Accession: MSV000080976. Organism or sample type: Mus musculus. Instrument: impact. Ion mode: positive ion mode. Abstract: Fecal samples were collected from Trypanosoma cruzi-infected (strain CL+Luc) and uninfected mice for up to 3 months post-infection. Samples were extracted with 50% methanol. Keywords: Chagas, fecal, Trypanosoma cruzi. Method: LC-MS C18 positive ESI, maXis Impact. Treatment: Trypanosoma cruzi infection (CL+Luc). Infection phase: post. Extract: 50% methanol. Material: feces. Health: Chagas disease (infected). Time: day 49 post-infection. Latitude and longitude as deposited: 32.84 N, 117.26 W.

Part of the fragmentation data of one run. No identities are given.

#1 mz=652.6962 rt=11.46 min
strong (>30%): 652.6892
medium (5-30%): 417.2703 446.2889 496.3325
weak (<5%): 117.0944 157.1271 175.1368 388.2522 409.2679 614.3907

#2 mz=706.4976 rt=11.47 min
strong (>30%): 706.4897
medium (5-30%): 389.2543 409.2712 438.2911 447.2959 467.3119 496.3337 505.3376 621.4205 679.4640

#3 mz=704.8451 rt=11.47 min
strong (>30%): 389.2543 409.2708 438.2908 447.2957 467.3113 496.3326 505.3380 563.3792 621.4213 679.4642

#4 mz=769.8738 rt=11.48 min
strong (>30%): 769.8641
weak (<5%): 117.0954 438.2904 446.2875 475.3094 505.3374 533.3524 679.4589 720.8311 737.5039

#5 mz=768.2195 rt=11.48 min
strong (>30%): 117.0957 157.1281 417.2656 447.2959 475.3120 504.3295 533.3539 679.4605 720.8354 737.5035

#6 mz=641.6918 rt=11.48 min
strong (>30%): 641.6828
medium (5-30%): 409.2711 490.3201 511.3438 606.4144
weak (<5%): 402.2625 439.2812 453.3020 482.3168 526.3455

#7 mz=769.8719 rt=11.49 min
strong (>30%): 769.8612
medium (5-30%): 446.2876
weak (<5%): 117.0954 417.2661 447.2930 475.3076 504.3282 533.3469 562.3701 737.5021

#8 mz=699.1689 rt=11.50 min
strong (>30%): 117.0947 389.2540 409.2696 438.2910 447.2943 467.3112 505.3349 563.3782 621.4197 679.4617

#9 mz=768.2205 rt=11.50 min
strong (>30%): 99.0847 115.0791 117.0953 157.1254 175.1358 409.2686 447.2972 505.3368 621.4216 679.4622

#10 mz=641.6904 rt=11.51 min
strong (>30%): 133.0892 366.2311 395.2588 438.2948 447.2907 460.3030 505.3266 540.3511 547.3617 639.4075

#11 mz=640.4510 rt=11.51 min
strong (>30%): 117.0942 175.1364 177.1175 446.2866 461.2913 482.8108 505.3335 518.8530 525.3573 637.4138

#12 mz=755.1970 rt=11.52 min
strong (>30%): 117.0946 409.2704 424.2731 438.2903 467.3087 482.3159 511.3417 679.4606 706.1496 706.4871

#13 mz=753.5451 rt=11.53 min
strong (>30%): 117.0944 175.1358 409.2665 438.2888 453.2965 467.3120 706.1516 706.4860 706.8223 750.5156

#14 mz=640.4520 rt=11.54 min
strong (>30%): 117.0917 402.2689 431.2711 432.7735 438.2882 460.3013 489.3194 496.3328 505.3132 563.3664

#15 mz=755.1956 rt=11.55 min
strong (>30%): 117.0947 438.2881 453.2941 467.3094 482.3152 496.3310 511.3336 540.3571 706.1532 706.4881

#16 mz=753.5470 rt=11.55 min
strong (>30%): 117.0948 409.2700 438.2882 447.2922 453.2943 482.3160 496.3333 706.1497 706.4883 709.4698

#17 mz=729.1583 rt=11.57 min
strong (>30%): 706.1524 706.4854 706.8195 707.1545 725.8308
medium (5-30%): 707.4889 725.4966 726.1666 726.4980 726.8293

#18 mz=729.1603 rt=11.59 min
strong (>30%): 706.1525 706.4864 706.8214 707.1546 725.4979 725.8320 726.1680
medium (5-30%): 707.4889 726.5010 726.8408

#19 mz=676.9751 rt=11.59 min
strong (>30%): 117.0934 133.0892 175.1377 468.3052 674.4484 674.6996 674.9514 675.4462
medium (5-30%): 664.4341 675.2027

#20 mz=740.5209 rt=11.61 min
strong (>30%): 117.0945 175.1355 409.2659 431.2805 460.3037 467.3100 496.3313 518.3438 679.4611 737.5027

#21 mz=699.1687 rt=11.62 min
strong (>30%): 117.0945 389.2516 409.2702 438.2893 447.2940 467.3112 505.3357 563.3752 621.4182 679.4584

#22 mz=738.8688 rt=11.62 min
strong (>30%): 117.0940 431.2794 438.2885 489.3204 505.3359 547.3612 679.4608 735.5047 735.8370 736.7409

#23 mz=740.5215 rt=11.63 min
strong (>30%): 117.0946 402.2621 409.2670 438.2897 447.2946 460.3025 467.3094 489.3255 679.4625 737.5003

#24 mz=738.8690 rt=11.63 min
strong (>30%): 117.0943 157.1246 175.1361 431.2815 438.2914 447.2947 460.3015 489.3244 496.3360 679.4567

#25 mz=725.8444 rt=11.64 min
strong (>30%): 706.1545 706.4870 725.8340
medium (5-30%): 409.2679 438.2884 447.2967 467.3112 496.3316 706.8217 707.1561

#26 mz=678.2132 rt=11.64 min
strong (>30%): 678.2038
medium (5-30%): 117.0943 133.0887 175.1357 526.3475 547.3683 562.3714 591.3867 675.4574
weak (<5%): 409.2686

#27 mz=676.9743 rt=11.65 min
strong (>30%): 117.0949 133.0910 175.1351 505.3272 525.3535 554.3738 555.3655 584.3868 674.7025 676.9651

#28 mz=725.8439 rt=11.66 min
strong (>30%): 725.8347
medium (5-30%): 409.2693 438.2889 447.2917 467.3095 496.3307 679.4625 706.1522 706.4861 706.8219

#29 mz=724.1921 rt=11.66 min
strong (>30%): 438.2889 447.2963 467.3123 621.4193 706.1536 706.4874 720.8293 721.1614 721.4999 721.8291

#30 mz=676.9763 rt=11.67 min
strong (>30%): 99.0852 117.0952 380.2478 381.2383 447.2917 496.3258 505.3326 525.3527 562.3728 675.4503
